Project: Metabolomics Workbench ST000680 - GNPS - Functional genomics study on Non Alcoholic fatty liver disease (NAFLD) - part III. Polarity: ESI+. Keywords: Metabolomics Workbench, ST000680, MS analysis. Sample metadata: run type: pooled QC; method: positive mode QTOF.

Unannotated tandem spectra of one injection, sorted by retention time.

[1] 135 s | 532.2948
strong (>30%): 119.085 120.088
medium (5-30%): 133.065 398.211 412.179 397.201 308.123 411.175 411.289 134.068 236.150 243.104 263.133 473.273
weak (<5%): 307.121 277.105 235.147 264.141 279.115 135.080 473.247 514.915 472.245 264.126

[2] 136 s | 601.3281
strong (>30%): 601.326
medium (5-30%): 71.062
weak (<5%): 345.208 415.252 584.379 566.357 133.090 471.219 471.241 416.239 323.172

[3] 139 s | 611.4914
strong (>30%): 295.197 551.435
medium (5-30%): 611.485 355.216 524.375
weak (<5%): 355.063 393.191 553.246 551.299 551.477 313.200 356.084 553.278 296.199

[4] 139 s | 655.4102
strong (>30%): 579.510 301.143 301.210 597.522 638.311
medium (5-30%): 573.421 579.540 653.311 535.459 526.270 59.064 279.222 377.129 377.261 219.179 595.483 535.446 595.512 595.553 637.539 125.104 582.321 399.308 599.282 582.236
weak (<5%): 376.317 653.495 613.555 595.338 582.347

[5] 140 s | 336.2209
strong (>30%): 295.189
medium (5-30%): 301.157 149.017
weak (<5%): 223.054 209.132 319.234 319.287 319.302 150.031 108.991 59.063

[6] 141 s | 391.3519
strong (>30%): 149.022
medium (5-30%): 167.033 391.348 279.164
weak (<5%): 59.062 261.152 113.133 337.338 71.087 356.249 237.162

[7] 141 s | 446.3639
strong (>30%): 411.324 383.334 446.369 345.207
medium (5-30%): 405.308 405.246 345.228 247.163 185.134 203.176 429.332 410.010 253.193 191.179 365.329 411.270
weak (<5%): 301.247 133.100 215.183 189.171 411.361 363.219 137.132 273.214 428.348 365.313 199.150 165.087

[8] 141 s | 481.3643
strong (>30%): 481.369
medium (5-30%): 282.044 361.209 377.233 224.066
weak (<5%): 282.062 377.251 372.112 440.337 464.129 421.228 235.166 380.164 361.241 223.061 356.054 335.201 203.031 301.137 59.059 393.220

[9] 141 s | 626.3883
strong (>30%): 219.172 626.396 525.257 609.364 566.255 301.136 609.237
medium (5-30%): 553.175 219.189 203.148 59.063 161.097 59.069
weak (<5%): 300.285 88.112

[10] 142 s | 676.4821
strong (>30%): 184.072

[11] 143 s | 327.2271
strong (>30%): 327.229 98.985
medium (5-30%): 250.999 215.020 153.069 152.063 175.000 310.184 251.053 233.037 215.032 156.177 174.988 251.039 168.051
weak (<5%): 101.106 168.067 241.172 71.088 228.096

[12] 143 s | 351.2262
strong (>30%): 351.226 334.304
medium (5-30%): 151.094
weak (<5%): 334.213 90.064 134.097 152.094 310.180 152.113 109.099 89.059 133.087 59.069 57.075 89.067 333.283

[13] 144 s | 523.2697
strong (>30%): 523.272
medium (5-30%): 59.063
weak (<5%): 521.612 331.154 463.159 220.124 235.148 482.322 463.213 403.214 313.129

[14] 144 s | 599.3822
strong (>30%): 599.379 470.228
medium (5-30%): 526.293 219.176
weak (<5%): 397.216 364.177 531.279 107.053 555.060 581.530 581.511 321.320 308.119 59.060 582.459 308.134 217.161 452.234 163.112 119.087

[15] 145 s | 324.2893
strong (>30%): 279.160 149.022 307.263 205.088
medium (5-30%): 289.248 307.293 181.121 101.057
weak (<5%): 81.070 278.296 69.070 261.252

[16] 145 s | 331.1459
strong (>30%): 331.145 220.125 235.148
medium (5-30%): 314.150 205.101 236.118 223.149 237.168 251.146 225.064 150.029 91.055 149.021 313.141 282.254 281.111 206.085
weak (<5%): 314.273 193.107 251.165 239.235 147.074 59.063 92.057 250.137 222.146 211.001 221.097 314.287 313.330 131.086

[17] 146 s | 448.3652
strong (>30%): 448.364
medium (5-30%): 170.126 367.328 59.062 387.237 385.342
weak (<5%): 413.335 431.316 83.088 329.236 99.045

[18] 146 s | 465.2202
strong (>30%): 235.148 331.145 220.123 465.214
medium (5-30%): 237.160 313.131 345.212 361.200 345.198 225.063 347.304 223.143 405.227 281.113 322.303 223.160 206.113 131.086
weak (<5%): 299.123 145.096 405.165 402.954 251.148 322.239 119.085 59.061

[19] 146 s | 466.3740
strong (>30%): 466.377 332.153 239.146 236.148
medium (5-30%): 235.149 305.229 221.128 236.161 346.218 238.168 223.144 362.214 267.147 220.122 331.138 305.249 224.152 365.250 406.199 449.142 449.441 425.298 132.088 365.294
weak (<5%): 239.162 237.173 236.129 235.111 89.060 431.305 406.303 282.120 59.065 224.146 198.070 348.323

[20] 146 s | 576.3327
strong (>30%): 576.335 531.285
medium (5-30%): 397.208 149.017 206.086 205.090 279.153 281.158 280.176 518.228 280.158 279.160 119.089 279.168 531.251 307.117 133.062
weak (<5%): 383.237 88.118 150.028 281.177 150.022 463.013 119.080 159.070

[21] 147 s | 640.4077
strong (>30%): 623.292 567.215
medium (5-30%): 511.169 623.325 579.351 59.061 622.399
weak (<5%): 323.204 567.261 362.206 580.346 345.252 309.244

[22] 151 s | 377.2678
strong (>30%): 336.185 377.263
medium (5-30%): 256.963 360.280 261.042
weak (<5%): 59.062 98.981 295.201 217.049 217.060 334.154 317.028 261.059

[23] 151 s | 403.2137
strong (>30%): 403.214 321.207
medium (5-30%): 343.202 362.244 385.307
weak (<5%): 362.236 385.343 59.060 111.010

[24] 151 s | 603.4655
strong (>30%): 321.209 603.468

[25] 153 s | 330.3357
strong (>30%): 330.337
medium (5-30%): 149.023 313.143 313.276 91.055 281.250 205.087 312.330
weak (<5%): 263.241 245.233 295.262 253.220 137.135 299.254 88.078 257.244 69.072 65.043 57.073 106.089 217.191 314.144 163.150 98.991 109.104 105.073 295.188

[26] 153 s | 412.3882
strong (>30%): 412.391
medium (5-30%): 59.063
weak (<5%): 119.092 376.306 311.251

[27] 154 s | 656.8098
strong (>30%): 639.312 637.306 583.249
medium (5-30%): 656.808 581.244 640.315 582.248 654.332 527.183
weak (<5%): 525.180 526.186 648.297 638.309 584.253 337.024

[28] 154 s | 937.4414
strong (>30%): 659.287 937.445 301.141
medium (5-30%): 637.298 583.391 654.335
weak (<5%): 638.307 655.338 219.172

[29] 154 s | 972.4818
strong (>30%): 637.306 654.334
medium (5-30%): 972.483 581.243 638.314
weak (<5%): 525.180 655.340

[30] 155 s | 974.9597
strong (>30%): 637.307 659.289 974.962
medium (5-30%): 654.333 581.243 638.312 639.311
weak (<5%): 966.449 660.291 640.314 655.339 656.340 525.184

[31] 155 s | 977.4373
strong (>30%): 659.289 977.438
medium (5-30%): 660.287
weak (<5%): 638.316

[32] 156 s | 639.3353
strong (>30%): 583.251
medium (5-30%): 582.245 527.186 526.183
weak (<5%): 394.088 337.022 338.030 339.028 395.095 622.318 470.128 393.084 471.122

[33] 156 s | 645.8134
strong (>30%): 637.306
medium (5-30%): 581.240 645.809 525.174 337.026 393.086
weak (<5%): 460.284 636.950 581.268 133.083 525.188

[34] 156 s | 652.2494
strong (>30%): 635.294
medium (5-30%): 637.320 637.294 581.236
weak (<5%): 579.238 579.214 184.073 429.236

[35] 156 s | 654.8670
strong (>30%): 637.306 638.311 581.243
medium (5-30%): 582.248 525.181 337.024 393.087
weak (<5%): 526.183 469.118

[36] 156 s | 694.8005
strong (>30%): 579.536 637.302 694.802 581.243
medium (5-30%): 686.290 656.278 59.063 525.192
weak (<5%): 654.333 693.139 525.158 337.026 407.263

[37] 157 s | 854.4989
strong (>30%): 637.306 654.331
medium (5-30%): 581.243
weak (<5%): 638.313

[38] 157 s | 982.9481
strong (>30%): 675.263 637.312 982.950
medium (5-30%): 654.334 581.248 638.301
weak (<5%): 979.805 676.274

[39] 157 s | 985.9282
strong (>30%): 985.930 675.266 659.289
medium (5-30%): 676.259 660.295 638.307 637.286
weak (<5%): 654.334 677.251 676.430 637.326 682.379 660.343 655.344 639.318 955.888 637.307 581.256 582.242 667.273 661.278

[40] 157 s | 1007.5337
strong (>30%): 637.310 724.405
medium (5-30%): 654.329 1007.537 947.518 354.335 581.242 370.305 990.627 659.303 638.311 369.296 990.669
weak (<5%): 88.112 659.277 998.919 719.226 719.260 371.299 946.554 725.394 661.294
